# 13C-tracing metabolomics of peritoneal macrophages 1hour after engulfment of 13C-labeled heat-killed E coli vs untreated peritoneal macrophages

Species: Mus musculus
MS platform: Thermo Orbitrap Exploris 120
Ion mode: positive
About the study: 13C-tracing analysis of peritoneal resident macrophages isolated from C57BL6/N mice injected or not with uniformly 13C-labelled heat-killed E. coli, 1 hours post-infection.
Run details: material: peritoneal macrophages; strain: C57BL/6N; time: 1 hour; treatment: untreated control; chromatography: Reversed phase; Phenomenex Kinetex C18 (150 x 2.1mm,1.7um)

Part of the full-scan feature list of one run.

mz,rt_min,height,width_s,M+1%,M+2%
112.018,1.90,1.5e6,9,-,-
522.356,1.91,2.2e6,2,26,-
335.106,1.92,1.7e6,2,14,4
274.274,1.93,4.8e6,2,17,-
482.324,1.93,4.3e6,3,26,5
110.020,1.93,1.1e7,2,-,-
427.267,1.94,7.8e6,2,22,3
387.274,1.94,2.3e6,2,22,3
405.285,1.94,1.8e6,2,22,-
112.018,1.94,1.7e6,9,-,-
98.512,1.95,6.6e6,1,-,-
496.340,1.96,1.4e7,2,26,4
110.020,1.96,9.7e6,2,-,-
230.248,1.97,1.2e6,2,16,-
703.575,1.97,4.8e6,15,-,-
111.020,1.97,4.2e6,10,-,-
98.512,1.98,5.8e6,6,-,-
85.076,1.98,1.6e6,2,-,-
343.295,1.98,2.1e6,2,21,-
331.248,1.99,7.0e6,2,18,-
295.227,1.99,3.2e6,2,21,-
343.286,1.99,1.9e6,10,41,-
313.237,1.99,1.5e6,2,19,-
353.230,2.00,4.5e6,2,17,-
427.267,2.00,4.6e6,2,24,4
405.285,2.00,2.2e6,2,23,3
522.356,2.01,3.5e6,2,30,4
704.579,2.01,2.2e6,15,-,-
706.539,2.01,1.6e6,16,-,-
69.070,2.02,1.9e6,2,-,-
678.507,2.03,1.6e6,13,-,-
304.300,2.03,1.5e6,1,22,-
213.146,2.03,2.2e6,2,9,-
228.196,2.03,1.7e6,2,13,-
110.020,2.04,6.7e6,3,-,-
272.258,2.04,2.9e6,2,16,-
163.112,2.05,6.7e6,2,12,-
279.093,2.06,1.3e6,2,19,-
313.237,2.06,1.4e6,2,21,-
353.230,2.06,7.2e6,2,18,2
331.248,2.06,5.7e6,2,19,2
295.227,2.06,2.3e6,2,20,-
466.329,2.06,1.9e6,3,26,5
732.554,2.07,7.5e6,19,44,-
813.685,2.08,1.5e6,33,-,-
158.154,2.09,2.4e7,2,10,-
400.342,2.10,3.4e6,1,26,-
402.358,2.10,2.5e6,1,23,-
85.076,2.10,4.2e6,2,3,-
83.061,2.10,2.9e6,2,-,-
113.071,2.10,1.5e6,4,-,-
415.212,2.11,2.6e7,2,27,4
432.238,2.11,1.7e7,2,26,4
460.270,2.11,7.0e6,2,27,4
458.254,2.11,2.3e6,2,28,-
851.398,2.11,1.8e6,1,53,14
437.193,2.12,1.9e7,2,26,4
453.168,2.12,1.6e6,2,24,8
295.190,2.12,1.2e6,2,23,-
750.544,2.13,1.4e6,20,48,-
202.078,2.13,1.3e6,77,-,-
485.818,2.13,1.3e6,2,51,-
284.331,2.13,2.2e6,2,19,-
463.805,2.13,1.7e6,2,46,-
326.378,2.14,1.4e7,1,24,2
413.287,2.14,3.6e6,2,22,4
704.523,2.14,2.1e6,13,43,-
441.792,2.14,1.7e6,2,53,-
439.314,2.14,1.3e6,2,44,-
179.107,2.15,8.3e6,2,11,-
760.586,2.15,6.1e6,22,46,12
758.570,2.15,5.0e6,18,46,-
786.601,2.15,3.4e6,18,48,-
808.585,2.15,3.3e6,15,48,-
788.617,2.15,2.1e6,21,52,15
419.779,2.15,1.7e6,2,40,-
734.571,2.15,1.5e6,60,47,-
782.569,2.15,3.9e6,18,45,-
772.543,2.15,2.1e6,2,39,11
777.498,2.15,1.5e6,2,42,9
728.516,2.16,3.4e6,2,40,7
733.472,2.16,2.3e6,2,37,10
684.490,2.16,4.4e6,2,38,7
85.076,2.16,2.6e6,3,-,-
754.537,2.16,1.3e6,20,44,-
689.445,2.16,3.3e6,2,35,8
640.464,2.17,4.5e6,2,36,7
645.419,2.17,4.1e6,2,35,8
596.437,2.17,5.2e6,2,34,7
601.393,2.17,4.1e6,2,34,7
552.411,2.18,5.0e6,2,29,6
369.352,2.18,1.1e7,11,27,4
508.385,2.18,4.8e6,2,27,4
557.366,2.18,4.4e6,2,32,6
513.340,2.19,4.0e6,2,26,4
464.358,2.19,3.5e6,2,24,4
469.314,2.19,3.5e6,2,26,4
420.332,2.19,2.2e6,2,23,3
300.290,2.19,2.0e6,2,18,-
425.287,2.19,1.8e6,2,22,-
369.384,2.20,2.7e6,2,24,3
299.258,2.20,2.3e6,2,21,-
195.102,2.21,4.9e7,2,12,-
167.070,2.21,1.1e7,2,10,-
430.389,2.21,4.4e6,2,27,3
85.076,2.22,5.8e6,1,3,-
83.061,2.22,5.6e6,1,3,-
110.071,2.22,1.3e6,2,-,-
124.087,2.22,1.3e6,2,-,-
251.128,2.24,1.6e6,2,17,-
110.020,2.26,4.3e6,5,-,-
130.159,2.27,2.0e6,12,-,-
85.076,2.27,5.4e6,2,4,-
83.061,2.27,4.4e6,2,-,-
113.071,2.28,1.4e6,2,-,-
267.172,2.29,1.4e6,1,13,-
235.169,2.30,1.4e6,2,16,-
306.264,2.33,1.4e6,2,17,-
399.251,2.34,5.0e6,2,20,2
421.233,2.34,4.8e6,2,19,3
85.076,2.36,2.6e6,1,-,-
83.061,2.36,2.1e6,1,-,-
401.287,2.38,1.8e6,2,22,-
146.980,2.38,1.4e6,12,-,-
357.261,2.38,1.7e6,2,18,-
313.235,2.39,1.7e6,2,17,-
85.076,2.39,4.2e6,1,3,-
83.061,2.39,3.5e6,1,-,-
425.215,2.44,2.5e6,2,23,3
102.128,2.44,2.2e6,14,-,-
144.982,2.45,2.9e6,14,-,-
126.103,2.46,1.5e6,2,-,-
97.076,2.46,1.2e6,1,-,-
85.076,2.52,3.7e6,1,-,-
144.982,2.53,3.3e6,5,-,-
378.321,2.53,1.3e6,2,21,-
85.076,2.55,8.1e6,1,2,-
83.061,2.55,6.4e6,1,2,-
81.045,2.55,3.8e6,32,-,-
87.092,2.55,2.7e6,1,-,-
124.087,2.55,2.4e6,1,6,-
99.056,2.55,2.3e6,1,-,-
126.103,2.55,2.0e6,1,6,-
97.076,2.55,1.9e6,1,-,-
101.071,2.55,1.5e6,1,-,-
85.076,2.58,5.5e6,2,-,-
83.061,2.58,3.8e6,2,-,-
429.319,2.59,3.3e6,2,24,4
424.363,2.59,1.6e6,2,23,3
144.982,2.60,3.8e6,8,-,-
385.293,2.60,3.6e6,3,23,2
380.337,2.60,2.1e6,3,22,2
338.342,2.61,5.5e6,3,23,3
87.092,2.61,1.6e6,2,-,-
128.118,2.61,1.6e6,1,-,-
124.087,2.61,1.5e6,2,-,-
99.056,2.61,1.3e6,2,-,-
126.103,2.61,1.3e6,1,-,-
113.071,2.61,1.3e6,2,-,-
110.071,2.61,1.3e6,1,-,-
341.266,2.61,2.1e6,3,19,-
81.045,2.62,3.2e6,6,-,-
102.128,2.63,2.4e6,19,-,-
341.266,2.65,1.8e6,2,18,-
88.112,2.65,1.3e6,26,-,-
146.980,2.66,1.9e6,24,-,-
111.020,2.66,1.6e6,15,-,-
85.076,2.67,5.3e6,1,-,-
83.061,2.67,4.0e6,1,-,-
87.092,2.67,1.4e6,2,-,-
110.020,2.68,2.6e6,14,-,-
85.076,2.71,7.8e6,1,-,-
83.061,2.71,5.1e6,1,-,-
81.045,2.71,3.5e6,4,-,-
99.056,2.71,1.7e6,1,-,-
124.087,2.71,1.6e6,1,-,-
113.071,2.71,1.3e6,1,-,-
83.061,2.74,3.7e6,1,-,-
443.334,2.74,1.4e6,3,24,4
399.308,2.74,3.1e6,3,23,3
394.353,2.74,1.7e6,3,20,-
343.286,2.75,2.1e6,37,45,-
85.076,2.75,7.7e6,2,4,-
355.282,2.75,3.1e6,4,22,2
87.092,2.75,2.1e6,2,-,-
99.056,2.75,1.9e6,1,-,-
110.071,2.75,1.7e6,2,4,-
128.118,2.75,1.6e6,3,6,-
113.071,2.75,1.6e6,1,-,-
126.103,2.75,1.5e6,2,6,-
124.087,2.76,1.9e6,1,-,-
97.076,2.76,1.3e6,1,-,-
357.147,2.82,1.4e6,7,18,5
85.076,2.83,4.3e6,1,-,-
83.061,2.83,3.3e6,1,-,-
724.528,2.85,2.6e6,19,-,-
368.425,2.87,1.5e6,5,29,-
256.264,2.87,2.7e6,2,16,-
102.128,2.87,2.6e6,4,-,-
85.076,2.88,3.8e6,1,4,-
83.061,2.88,3.0e6,2,-,-
102.128,2.89,2.6e6,2,-,-
87.092,2.89,1.4e6,1,-,-
124.087,2.89,1.3e6,1,-,-
81.045,2.95,3.3e6,4,-,-
102.128,2.96,2.4e6,3,-,-
85.076,2.99,4.9e6,2,-,-
83.061,2.99,3.5e6,2,3,-
81.045,2.99,3.5e6,4,-,-
99.056,2.99,1.3e6,1,-,-
124.087,2.99,1.3e6,2,6,-
87.092,2.99,1.3e6,1,-,-
130.159,3.01,2.7e6,48,-,-
85.076,3.01,2.4e6,1,-,-
83.061,3.01,1.9e6,1,-,-
85.076,3.02,4.6e6,2,-,-
85.076,3.04,2.4e6,1,-,-
85.076,3.07,5.4e6,1,-,-
83.061,3.07,3.9e6,1,3,-
81.045,3.07,3.5e6,3,-,-
87.092,3.07,1.4e6,2,-,-
124.087,3.07,1.3e6,1,6,-
754.536,3.07,2.5e6,2,44,-
725.558,3.07,1.5e6,2,41,10
728.521,3.07,1.3e6,2,39,-
780.552,3.07,1.3e6,2,41,-
782.568,3.08,4.5e6,2,47,10
102.128,3.08,2.6e6,2,-,-
808.584,3.08,2.0e6,2,54,-
756.552,3.08,1.9e6,2,45,-
810.600,3.08,1.6e6,2,49,-
144.982,3.09,3.8e6,5,-,-
85.076,3.10,2.6e6,1,-,-
83.061,3.11,2.6e6,2,-,-
144.982,3.11,4.4e6,6,-,-
102.128,3.11,2.6e6,3,-,-
83.061,3.13,3.3e6,1,-,-
85.076,3.14,4.3e6,1,4,-
87.092,3.14,1.4e6,2,3,-
81.045,3.15,3.2e6,7,-,-
85.076,3.16,2.9e6,1,-,-
130.159,3.17,2.8e6,8,-,-
102.128,3.20,2.4e6,1,-,-
144.982,3.21,4.2e6,2,-,-
102.128,3.21,2.3e6,4,-,-
85.076,3.24,5.4e6,2,-,-
83.061,3.24,3.3e6,1,2,-
81.045,3.24,3.0e6,1,-,-
74.096,3.24,1.9e6,60,-,-
144.982,3.25,4.4e6,3,-,-
102.128,3.27,2.5e6,1,-,-
85.076,3.28,5.7e6,2,-,-
130.159,3.33,3.0e6,12,-,-
102.128,3.33,2.9e6,6,-,-
537.395,3.34,1.2e7,8,33,-
85.076,3.34,5.8e6,2,-,-
83.061,3.34,3.4e6,2,-,-
128.118,3.34,1.2e6,2,-,-
81.045,3.34,4.3e6,6,-,-
99.056,3.34,1.5e6,2,-,-
102.128,3.36,2.9e6,4,-,-
74.096,3.36,2.0e6,6,-,-
88.112,3.36,1.5e6,46,-,-
85.076,3.40,7.7e6,1,3,-
83.061,3.40,4.6e6,1,-,-
81.045,3.40,4.3e6,6,-,-
87.092,3.40,2.1e6,1,-,-
124.087,3.40,1.9e6,1,-,-
99.056,3.40,1.8e6,1,-,-
128.118,3.40,1.8e6,1,-,-
126.103,3.40,1.4e6,1,5,-
110.071,3.40,1.3e6,1,5,-
97.076,3.40,1.3e6,1,-,-
113.071,3.40,1.3e6,1,-,-
99.056,3.42,1.3e6,1,-,-
85.076,3.43,5.0e6,1,-,-
83.061,3.43,3.3e6,1,-,-
90.977,3.44,1.2e6,4,-,-
85.076,3.46,3.5e6,1,-,-
81.045,3.46,3.2e6,5,-,-
83.061,3.46,2.3e6,2,-,-
87.092,3.48,2.1e6,1,-,-
128.118,3.48,1.9e6,1,6,-
126.103,3.48,1.8e6,1,7,-
97.076,3.48,1.5e6,1,-,-
124.087,3.48,1.4e6,1,7,-
111.092,3.48,1.4e6,1,6,-
85.076,3.52,5.3e6,1,-,-
124.087,3.52,1.5e6,1,-,-
99.056,3.52,1.4e6,1,-,-
81.045,3.56,3.0e6,1,-,-
87.092,3.56,1.4e6,2,-,-
83.061,3.56,3.4e6,2,-,-
99.056,3.56,1.4e6,1,-,-
124.087,3.56,1.4e6,2,-,-
81.045,3.56,3.9e6,12,-,-
144.982,3.57,4.5e6,16,-,-
130.159,3.57,2.8e6,9,-,-
146.980,3.57,2.2e6,46,-,-
110.020,3.57,1.6e6,37,-,-
90.977,3.57,1.3e6,7,-,-
202.078,3.57,1.3e6,9,-,-
97.076,3.58,1.3e6,2,-,-
102.128,3.59,3.0e6,2,-,-
88.112,3.59,1.5e6,1,-,-
536.166,3.60,1.3e7,5,51,31
74.096,3.60,2.2e6,11,-,-
541.121,3.60,2.2e6,5,43,-
99.056,3.61,1.4e6,2,-,-
124.087,3.62,1.5e6,2,-,-
90.977,3.65,2.4e6,5,-,-
88.112,3.66,1.9e6,4,-,-
85.076,3.67,2.4e6,1,-,-
130.159,3.67,4.2e6,8,10,-
102.128,3.67,4.1e6,4,-,-
90.977,3.67,2.9e6,3,-,-
88.112,3.67,2.2e6,3,-,-
226.951,3.68,4.0e6,3,3,2
158.964,3.68,1.3e6,4,-,-
144.982,3.68,7.4e6,5,4,48
110.020,3.69,2.2e6,4,-,-
83.061,3.71,3.2e6,1,-,-
145.170,3.71,2.8e6,1,-,-
782.569,3.71,1.9e6,9,45,-
223.988,3.72,1.0e7,2,5,3
200.972,3.72,1.8e6,2,-,-
224.989,3.72,1.2e6,1,-,-
94.045,3.72,1.6e7,1,-,-
91.505,3.72,6.0e6,1,-,-
141.983,3.72,3.5e6,1,-,-
111.020,3.73,1.8e8,1,-,-
98.512,3.73,7.2e7,1,-,-
89.507,3.73,5.8e7,1,-,-
182.985,3.73,4.6e7,1,-,-
90.507,3.73,2.1e7,3,-,-
113.964,3.73,1.4e7,1,-,-
82.537,3.73,9.9e6,1,-,-
109.023,3.73,8.3e6,1,-,-
205.017,3.73,5.6e6,1,-,-
165.991,3.73,3.9e6,3,7,36
760.586,3.73,3.3e6,5,-,-
73.532,3.73,3.2e6,2,-,-
112.518,3.73,3.1e6,3,-,-
100.011,3.73,2.8e6,3,-,-
95.044,3.73,2.8e6,2,-,-
161.970,3.73,1.9e6,3,-,-
101.509,3.73,1.7e6,3,-,-
68.993,3.73,1.3e6,1,-,-
110.020,3.73,1.7e8,1,1,42
89.507,3.73,6.1e7,1,-,-
184.986,3.73,3.9e7,3,6,40
94.045,3.73,2.2e7,2,-,-
102.034,3.73,1.9e7,1,-,-
139.988,3.73,1.4e7,3,-,-
207.018,3.73,1.1e7,3,7,45
132.531,3.73,9.2e6,3,-,-
112.520,3.73,6.6e6,3,-,-
140.996,3.73,4.4e6,3,-,-
143.959,3.73,3.2e6,2,-,-
151.035,3.73,3.0e6,2,13,-
114.017,3.73,2.8e6,1,-,-
226.012,3.73,2.7e6,2,-,-
184.002,3.73,2.7e6,3,-,-
188.979,3.73,2.1e6,2,-,-
94.546,3.73,1.9e6,2,-,-
123.040,3.73,1.4e6,2,-,-
142.991,3.73,1.4e6,2,-,-
131.534,3.74,2.4e7,3,-,-
100.510,3.74,1.4e7,3,-,-
90.526,3.74,1.3e7,1,-,-
81.521,3.74,9.9e6,1,-,-
159.969,3.74,7.7e6,1,-,-
122.547,3.74,6.4e6,1,-,-
118.528,3.74,4.4e6,2,-,-
132.035,3.74,2.4e6,3,-,-
732.555,3.74,2.0e6,5,42,-
394.301,3.74,1.9e6,4,15,-
289.889,3.74,1.6e6,2,-,-
133.530,3.74,1.5e6,2,-,-
111.020,3.74,1.8e8,2,0,5
89.507,3.74,8.4e7,2,-,-
99.512,3.74,3.8e7,3,-,-
109.522,3.74,1.9e7,2,-,-
111.522,3.74,1.6e7,3,-,-
98.014,3.74,1.2e7,2,-,-
111.519,3.74,9.4e6,3,-,-
181.988,3.74,7.7e6,2,-,-
89.008,3.74,7.0e6,2,-,-
140.962,3.74,3.7e6,2,-,-
102.536,3.74,3.0e6,2,-,-
185.983,3.74,2.5e6,2,-,-
371.316,3.74,2.4e6,4,29,-
100.014,3.74,2.2e6,3,-,-
286.892,3.74,1.6e6,2,-,-
110.020,3.74,2.3e8,1,1,30
98.512,3.74,1.2e8,1,-,-
102.034,3.74,4.1e7,2,1,2
113.964,3.74,2.2e7,1,-,-
90.526,3.74,2.1e7,2,-,-
167.013,3.74,8.4e6,2,5,-
